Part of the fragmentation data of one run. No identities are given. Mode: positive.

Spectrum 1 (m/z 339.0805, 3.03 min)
81.034;51
85.030;74
97.030;42
109.030;51
127.041;44
137.059;84
145.028;195
146.034;35
177.055;752
178.058;103
209.082;58
265.090;42
321.097;67
339.084;1000

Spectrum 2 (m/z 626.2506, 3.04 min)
119.050;117
147.044;1000
148.048;101
218.121;119
364.081;355
365.085;92
392.113;858
393.116;287
409.140;168
463.186;526
464.192;205
480.213;387
481.215;154
626.249;736

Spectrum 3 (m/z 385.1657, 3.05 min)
101.071;154
159.081;110
161.060;162
166.062;120
175.075;208
181.086;807
187.075;364
207.174;159
287.034;154
291.067;122
319.060;312
323.092;486
351.086;1000
355.154;110

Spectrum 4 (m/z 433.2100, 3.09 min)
83.051;76
85.030;71
109.030;69
111.044;136
127.041;121
141.129;168
155.070;1000
156.074;102
169.122;157
173.081;195
196.063;79
217.107;147
389.181;99
433.210;361

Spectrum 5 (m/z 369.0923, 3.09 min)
147.044;111
175.039;368
207.065;823
208.069;122
279.065;139
287.034;242
291.065;186
308.067;109
319.060;498
320.063;124
323.091;645
324.094;185
351.086;1000
352.089;264

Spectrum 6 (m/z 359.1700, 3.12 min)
95.087;47
102.092;43
104.027;54
215.125;155
287.146;767
288.150;123
359.168;1000

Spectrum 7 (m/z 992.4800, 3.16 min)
119.050;78
147.044;1000
148.049;86
162.055;194
177.057;97
190.053;75
204.102;455
213.131;401
292.205;44
600.300;75
974.462;132
975.487;125
976.493;78

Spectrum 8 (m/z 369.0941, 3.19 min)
119.051;116
147.045;180
175.039;365
207.065;887
265.090;116
279.066;151
287.034;263
291.066;167
308.067;135
319.060;409
323.091;599
324.095;158
351.086;1000
352.096;269

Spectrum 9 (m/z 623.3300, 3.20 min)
81.071;22
97.030;36
109.102;22
127.040;34
147.045;34
162.056;24
177.058;101
389.251;238
390.259;33
461.273;297
462.285;110
551.304;398
552.308;189
623.325;1000

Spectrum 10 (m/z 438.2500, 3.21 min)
84.081;222
131.072;141
145.030;64
147.044;455
177.057;181
204.102;427
205.105;106
236.149;656
237.152;83
273.164;69
292.207;151
331.198;202
420.239;177
438.248;1000

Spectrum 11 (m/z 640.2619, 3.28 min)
147.044;1000
177.057;365
218.121;152
283.242;319
284.246;189
378.096;359
406.129;927
407.131;256
423.164;242
477.201;575
478.215;171
494.229;429
495.243;144
640.265;866

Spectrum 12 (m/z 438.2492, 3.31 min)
95.087;95
131.070;627
145.028;283
147.044;676
177.055;1000
204.102;574
205.107;78
236.149;476
266.997;235
275.179;126
292.202;395
331.204;160
367.172;382
438.246;839

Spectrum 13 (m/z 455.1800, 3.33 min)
142.159;86
145.028;244
177.055;1000
178.058;116
201.196;100
279.170;322
280.178;49

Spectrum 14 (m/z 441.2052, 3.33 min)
85.030;47
109.030;59
123.118;61
127.039;157
131.070;294
132.075;48
145.030;261
147.046;50
177.055;1000
178.061;141
265.154;271
266.164;53
268.999;64
441.206;49

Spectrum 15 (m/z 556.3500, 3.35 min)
144.104;91
147.044;159
177.057;110
213.131;99
229.126;86
236.149;1000
237.156;142
331.200;324
332.209;84
426.257;90
502.329;87
520.327;455
521.333;196
538.336;194

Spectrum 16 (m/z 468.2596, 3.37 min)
95.087;58
109.103;85
127.041;47
132.067;99
147.046;55
158.081;151
176.094;152
177.055;78
200.092;107
218.106;91
236.090;54
236.113;1000
237.120;110
468.258;235

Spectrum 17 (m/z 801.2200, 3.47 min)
85.030;48
97.030;50
109.030;123
127.041;159
147.046;155
162.057;130
177.055;290
207.067;49
343.079;316
344.088;46
463.191;55
537.135;234
555.156;118
801.218;1000

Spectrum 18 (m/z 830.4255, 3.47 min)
147.044;1000
148.049;94
203.118;96
204.102;606
205.105;83
213.127;595
214.134;85
215.143;68
274.191;119
292.202;172
438.239;116
812.411;454
813.415;283
814.423;143

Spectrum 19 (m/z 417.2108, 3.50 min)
106.051;63
167.070;55
273.167;338
274.171;50
345.149;39
345.188;865
346.192;168
349.160;58
417.209;1000

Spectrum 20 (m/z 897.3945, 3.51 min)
133.029;97
145.028;221
147.046;54
175.039;85
177.055;1000
178.061;113
265.155;88
325.107;164
351.093;87
413.207;119
439.187;154
589.251;114
703.335;111
704.350;53

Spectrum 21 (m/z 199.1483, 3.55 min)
81.071;45
91.056;40
95.087;43
105.072;57
117.072;93
119.087;53
129.072;165
131.087;140
143.088;257
145.103;80
157.104;356
158.107;52
171.120;105
199.152;1000

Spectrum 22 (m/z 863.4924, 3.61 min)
147.044;41
177.055;87
303.124;50
303.157;1000
304.160;173
321.167;261
322.172;49

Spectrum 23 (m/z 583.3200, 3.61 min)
147.044;58
204.102;58
266.997;86
303.157;1000
304.160;197
321.167;235
322.176;44
422.067;77
438.239;56

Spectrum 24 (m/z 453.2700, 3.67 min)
85.066;98
103.077;185
110.073;57
117.092;54
131.070;1000
132.075;80
159.102;438
177.057;80
243.159;142
453.266;64

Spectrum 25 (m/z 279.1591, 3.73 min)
81.070;606
93.070;491
95.086;696
105.070;663
107.086;635
111.044;1000
119.086;436
127.039;444
131.086;521
133.101;438
215.143;609
233.154;544
243.138;575
261.148;773

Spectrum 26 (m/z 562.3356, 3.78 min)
147.044;185
155.068;174
177.057;128
245.085;118
250.117;168
266.112;1000
267.122;212
294.107;158
353.181;224
459.273;169
475.267;880
476.270;321
485.261;163
562.335;832

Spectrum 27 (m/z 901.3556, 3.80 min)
145.030;9
147.046;43
162.056;11
177.055;55
204.105;9
287.139;9
595.218;26
596.219;9
611.237;76
612.251;24
637.218;54
638.230;23
725.321;10
901.362;1000

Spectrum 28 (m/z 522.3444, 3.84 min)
105.070;44
135.081;42
144.104;60
159.081;41
236.149;1000
237.153;89
331.199;69
486.321;102
487.326;54
504.332;709
505.336;256
506.330;47
522.344;101

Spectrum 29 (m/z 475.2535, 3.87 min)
107.087;44
119.086;63
121.067;41
135.081;56
177.057;37
331.209;602
332.212;123
403.179;35
403.230;817
404.234;197
475.252;1000

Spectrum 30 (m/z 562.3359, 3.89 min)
147.046;163
155.070;130
177.055;151
245.081;121
250.117;191
266.112;1000
267.117;228
294.108;144
353.181;212
459.271;179
475.267;938
476.269;331
485.250;206
562.335;839

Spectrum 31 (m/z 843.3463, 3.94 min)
145.028;259
147.044;62
175.039;68
177.055;1000
178.061;112
213.055;112
265.155;44
335.091;169
353.102;85
367.118;127

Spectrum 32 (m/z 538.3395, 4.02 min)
144.104;43
177.055;60
218.142;40
236.116;42
236.128;59
236.149;1000
237.153;110
502.316;49
504.331;104
520.327;349
521.330;141
522.341;78
538.337;57

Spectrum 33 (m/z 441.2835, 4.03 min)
81.071;25
95.087;28
109.103;21
119.087;9
121.102;11
123.118;21
145.029;59
159.118;10
177.055;224
178.058;31
202.110;18
265.156;45
441.282;1000

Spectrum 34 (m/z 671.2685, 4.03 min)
127.039;78
145.030;38
147.046;42
162.055;431
163.059;61
177.057;112
187.151;36
190.050;132
208.064;161
209.067;34
283.242;88
334.093;44
598.253;38
671.271;1000

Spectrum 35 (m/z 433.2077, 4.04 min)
83.051;80
95.087;40
111.044;175
123.118;60
127.077;46
129.056;59
155.070;1000
156.076;115
173.081;168
202.111;59
217.107;152
389.188;75
433.207;372

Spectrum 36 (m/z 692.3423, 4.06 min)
109.103;13
145.030;29
147.046;49
177.057;95
213.130;23
215.145;15
230.045;19
332.078;21
392.095;177
393.103;23
592.669;13
692.340;1000

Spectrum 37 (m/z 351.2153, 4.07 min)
81.034;65
99.045;41
109.030;66
127.041;101
146.060;241
162.055;864
163.061;75
172.042;150
177.055;39
190.050;202
208.061;111
351.214;1000

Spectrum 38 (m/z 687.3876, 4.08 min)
123.119;132
127.041;237
146.060;573
147.046;113
162.055;1000
172.040;349
177.057;230
187.148;187
190.050;595
208.061;606
283.242;721
284.245;191
334.093;218
352.102;238

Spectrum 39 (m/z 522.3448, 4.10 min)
144.104;82
236.127;59
236.149;1000
237.152;105
331.205;92
504.331;371
505.335;145
522.343;784

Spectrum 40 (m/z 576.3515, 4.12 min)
145.028;165
177.055;437
294.108;87
383.148;137
459.272;125
467.239;130
473.288;291
474.291;102
485.251;337
486.254;110
489.282;1000
490.286;374
491.275;106
576.351;786

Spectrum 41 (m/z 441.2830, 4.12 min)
81.071;34
95.087;28
107.087;23
109.103;25
123.118;34
143.047;12
145.028;93
145.103;11
147.045;16
177.055;260
178.061;43
202.110;12
265.155;48
441.282;1000

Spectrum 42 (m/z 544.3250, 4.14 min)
145.029;157
147.044;292
170.156;101
177.055;389
321.118;87
349.113;107
349.237;164
381.133;198
441.259;250
457.257;1000
458.259;376
485.250;343
486.263;92
544.324;658

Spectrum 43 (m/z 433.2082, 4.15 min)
81.071;51
83.051;85
95.087;42
111.044;153
127.040;42
129.056;44
136.064;61
155.070;1000
156.076;105
173.081;203
217.107;126
389.180;80
433.208;311

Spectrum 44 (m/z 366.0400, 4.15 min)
81.071;104
86.036;1000
95.087;87
107.087;62
123.118;132
147.046;89
202.110;83
229.078;44
275.201;130
303.197;64
349.242;41

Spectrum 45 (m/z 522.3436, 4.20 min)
119.087;56
144.102;73
236.149;1000
237.153;143
331.199;97
464.301;157
465.303;50
486.322;65
504.331;492
505.335;223
522.342;473

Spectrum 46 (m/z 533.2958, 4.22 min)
137.061;48
145.030;68
147.046;129
167.072;45
177.057;186
184.075;37
277.146;46
278.150;67
389.204;26
389.251;588
390.254;141
461.272;629
462.276;169
533.293;1000

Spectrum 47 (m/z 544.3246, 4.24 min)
147.046;69
177.057;115
266.114;43
381.135;121
441.261;236
442.272;84
456.252;57
457.256;1000
458.260;289
467.249;75
485.251;294
486.264;76
544.324;546

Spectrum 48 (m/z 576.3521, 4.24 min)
177.055;95
250.117;260
251.126;41
266.112;1000
267.116;186
294.108;145
353.181;248
354.185;52
467.241;72
473.288;92
489.282;422
490.286;123
505.340;80
576.351;394

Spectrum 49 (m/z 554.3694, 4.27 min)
131.070;54
135.081;47
144.102;67
159.080;42
236.149;1000
237.152;136
331.199;111
486.322;141
487.324;54
504.332;962
505.335;400
506.336;42
522.343;84

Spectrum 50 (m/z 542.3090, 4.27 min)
177.058;59
203.073;65
266.112;109
439.246;300
440.249;89
441.260;220
455.240;957
456.244;333
457.256;1000
467.240;78
483.236;532
484.239;199
485.250;153
542.309;483

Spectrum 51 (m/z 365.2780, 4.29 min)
81.071;198
95.087;168
123.119;138
126.053;1000
147.046;123
240.232;661
241.239;130
262.214;778
263.221;126
275.202;95
285.187;60
307.272;998
308.275;228
349.203;69

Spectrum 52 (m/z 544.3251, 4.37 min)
439.244;75
441.261;230
442.265;82
457.256;1000
458.259;341
459.264;41
467.240;155
468.244;60
544.324;499

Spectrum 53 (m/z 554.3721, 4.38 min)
135.082;64
144.104;74
159.083;60
213.131;113
218.142;60
236.128;61
236.149;1000
237.153;152
331.199;103
486.321;103
504.332;945
505.335;408
522.343;327
523.347;124

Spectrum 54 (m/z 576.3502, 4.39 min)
126.055;109
147.046;118
155.068;153
177.055;199
250.117;151
266.112;1000
267.117;181
294.107;126
353.181;190
473.287;98
485.250;122
489.282;591
490.286;184
576.350;606

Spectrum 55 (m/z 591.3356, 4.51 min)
145.030;28
147.044;82
177.057;113
301.107;268
329.107;56
447.292;541
448.296;128
519.313;551
520.318;152
521.326;22
591.335;1000

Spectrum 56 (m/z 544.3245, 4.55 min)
147.046;69
439.247;63
441.261;242
442.265;77
457.256;1000
458.259;418
459.271;42
467.240;184
468.255;50
485.259;45
544.324;439

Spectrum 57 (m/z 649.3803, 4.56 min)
177.055;66
184.076;36
505.334;595
506.338;161
577.356;509
578.360;201
649.377;1000

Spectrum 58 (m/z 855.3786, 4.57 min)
135.118;50
145.029;51
147.044;248
177.057;276
203.055;159
213.129;48
283.245;47
361.078;44
379.089;58
485.289;663
486.300;160
679.344;870
680.348;467
855.376;1000

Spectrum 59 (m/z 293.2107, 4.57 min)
81.070;418
95.050;266
95.086;313
105.070;254
107.086;328
109.102;282
119.086;326
121.103;309
137.098;281
149.096;303
151.112;1000
177.128;339
275.200;765
277.216;310

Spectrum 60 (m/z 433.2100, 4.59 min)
81.071;41
111.044;84
155.070;556
156.076;48
173.081;129
217.107;85
250.978;53
251.002;1000
252.006;89
337.039;92
389.180;58
433.207;189

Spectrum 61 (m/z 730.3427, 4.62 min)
103.041;38
147.046;45
177.057;43
309.089;42
366.105;51
416.251;54
438.164;74
449.154;38
521.210;35
640.275;56
658.283;130
659.290;81
712.328;60
730.342;1000

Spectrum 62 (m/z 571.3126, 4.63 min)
102.093;133
122.060;721
127.113;199
141.067;88
147.044;165
167.082;279
185.131;197
195.113;631
196.119;88
210.149;1000
211.152;203
213.128;86
293.186;305
404.263;166

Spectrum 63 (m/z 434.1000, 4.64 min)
111.044;57
133.065;153
134.070;135
155.072;318
156.076;51
173.081;81
217.107;48
250.978;58
251.002;1000
252.006;176
252.999;556
337.039;89
339.036;52
434.103;363

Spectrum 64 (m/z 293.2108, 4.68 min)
79.055;317
81.070;524
93.070;528
95.087;487
105.070;304
107.050;659
107.086;353
119.086;311
121.101;294
151.112;1000
163.112;825
229.195;288
275.200;647
293.215;616

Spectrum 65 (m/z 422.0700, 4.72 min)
266.997;1000
268.001;152
268.994;500
307.029;46
353.034;128
355.031;72
422.070;211

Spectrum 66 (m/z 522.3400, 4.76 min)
81.071;79
105.072;58
119.087;68
131.072;55
135.082;61
144.104;59
236.127;57
236.149;1000
237.157;119
331.203;65
486.328;84
504.332;693
505.335;318
522.345;141

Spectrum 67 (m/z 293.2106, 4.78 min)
81.071;274
83.050;223
85.029;664
93.070;240
95.051;278
95.087;279
107.086;207
109.101;178
111.044;218
129.055;223
137.096;196
151.112;1000
275.205;201
277.216;294

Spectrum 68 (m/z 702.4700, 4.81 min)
103.077;114
117.093;84
131.070;1000
132.076;69
189.113;45
316.284;103

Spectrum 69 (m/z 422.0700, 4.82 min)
251.002;77
257.081;41
266.997;1000
268.001;167
268.994;476
353.034;121
355.031;70
422.070;306

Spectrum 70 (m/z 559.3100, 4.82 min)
81.071;50
86.098;125
104.109;299
147.046;85
177.057;99
187.061;121
258.114;133
299.263;131
315.105;1000
316.108;171
333.115;206
471.273;143
472.285;107
559.307;848

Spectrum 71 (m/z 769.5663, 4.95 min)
81.071;67
95.087;61
109.103;50
135.118;47
147.046;56
184.073;71
195.007;65
282.284;69
300.295;57
311.226;43
311.258;1000
312.261;218
318.300;311
319.308;68

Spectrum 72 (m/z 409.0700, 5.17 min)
252.999;1000
254.003;459
254.996;624
255.999;62
339.036;105
340.040;68
341.034;84
409.072;113

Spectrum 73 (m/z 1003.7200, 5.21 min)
144.102;84
184.073;44
236.149;1000
237.153;112
331.199;89
433.292;41
480.369;139
481.371;42
488.337;122
489.340;41
498.379;421
499.382;128
506.348;735
507.351;244

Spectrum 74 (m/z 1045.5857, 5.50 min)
111.042;107
155.068;113
171.065;91
183.102;55
199.094;140
243.120;119
271.156;85
287.146;107
331.179;96
375.199;57
419.224;97
507.276;72
595.330;75
1045.585;1000

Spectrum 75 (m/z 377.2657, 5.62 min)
116.072;6
120.081;139
121.084;25
166.086;101
167.090;20
377.266;1000

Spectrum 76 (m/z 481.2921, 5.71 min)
221.042;43
355.224;1000
356.228;280
437.303;511
438.306;191

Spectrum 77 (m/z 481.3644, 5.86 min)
81.070;18
86.098;5
93.071;6
95.086;12
107.086;9
109.102;13
121.103;6
180.105;8
191.107;6
204.050;6
206.066;7
222.058;14
463.365;8
481.366;1000

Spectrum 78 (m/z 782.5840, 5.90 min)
86.097;98
125.000;49
184.073;1000
185.077;53
415.282;56
695.522;303
696.525;168
708.553;52
782.589;155

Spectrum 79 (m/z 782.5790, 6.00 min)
86.097;111
125.000;56
184.073;1000
185.077;53
695.522;202
696.525;111
782.589;133

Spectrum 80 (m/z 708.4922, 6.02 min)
236.149;708
327.077;131
383.141;325
439.203;629
440.207;216
446.348;207
495.266;1000
496.269;399
551.328;499
552.332;237
607.391;521
608.394;277
663.453;416
664.457;254

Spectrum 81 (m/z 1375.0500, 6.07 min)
85.028;42
113.060;84
184.073;341
393.299;42
415.282;151
695.522;870
696.525;525
697.529;127
708.553;137
709.556;95
782.590;1000
783.593;667
784.596;187

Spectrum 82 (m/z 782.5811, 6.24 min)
86.097;121
125.000;62
184.073;1000
185.077;52
695.522;198
696.525;101
782.588;123

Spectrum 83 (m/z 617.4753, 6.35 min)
195.099;257
235.130;237
236.134;35
335.219;816
336.222;190
617.474;1000

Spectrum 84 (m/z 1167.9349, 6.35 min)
195.099;219
235.130;160
319.224;60
335.219;582
336.222;99
591.459;1000
592.463;378
599.464;310
600.467;122

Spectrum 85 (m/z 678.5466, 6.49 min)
91.055;29
93.070;65
103.055;30
121.065;690
122.068;67
416.389;49
540.477;111
541.482;53
558.488;361
559.491;187
678.545;1000

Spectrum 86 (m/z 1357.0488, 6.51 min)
85.029;42
113.060;77
184.073;194
393.300;42
415.282;157
695.522;1000
696.526;408
697.525;41
708.553;149
709.558;72
782.590;898
783.593;445
784.596;42

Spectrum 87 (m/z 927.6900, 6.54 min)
195.099;99
235.131;67
317.208;86
335.219;637
336.229;108
353.229;73
507.329;125
547.359;133
615.460;678
616.462;302
617.469;66
647.449;303
648.453;127
927.688;1000

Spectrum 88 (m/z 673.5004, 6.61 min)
81.071;18
95.087;15
121.103;13
144.081;66
333.204;24
335.219;114
336.222;20
337.235;60
339.295;13
391.245;139
392.248;36
393.267;17
530.457;26
673.501;1000

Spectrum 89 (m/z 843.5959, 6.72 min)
80.056;16
87.046;18
89.061;20
102.068;26
105.071;6
117.093;19
124.082;15
133.088;19
168.109;7
236.151;8
563.370;8
760.617;8
776.576;24
843.595;1000

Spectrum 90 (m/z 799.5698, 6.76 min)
93.071;6
105.071;7
184.076;34
521.315;7
711.522;18
712.524;14
799.569;1000

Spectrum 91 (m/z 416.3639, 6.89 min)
150.068;251
151.075;1000
152.079;152
177.091;94
191.107;303
192.110;53
205.122;46
416.365;677

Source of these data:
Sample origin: Zea mays
MS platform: Q-Exactive
Study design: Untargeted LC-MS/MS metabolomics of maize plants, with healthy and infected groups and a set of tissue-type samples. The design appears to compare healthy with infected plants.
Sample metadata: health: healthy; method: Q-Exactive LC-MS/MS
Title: 3D-Maize I
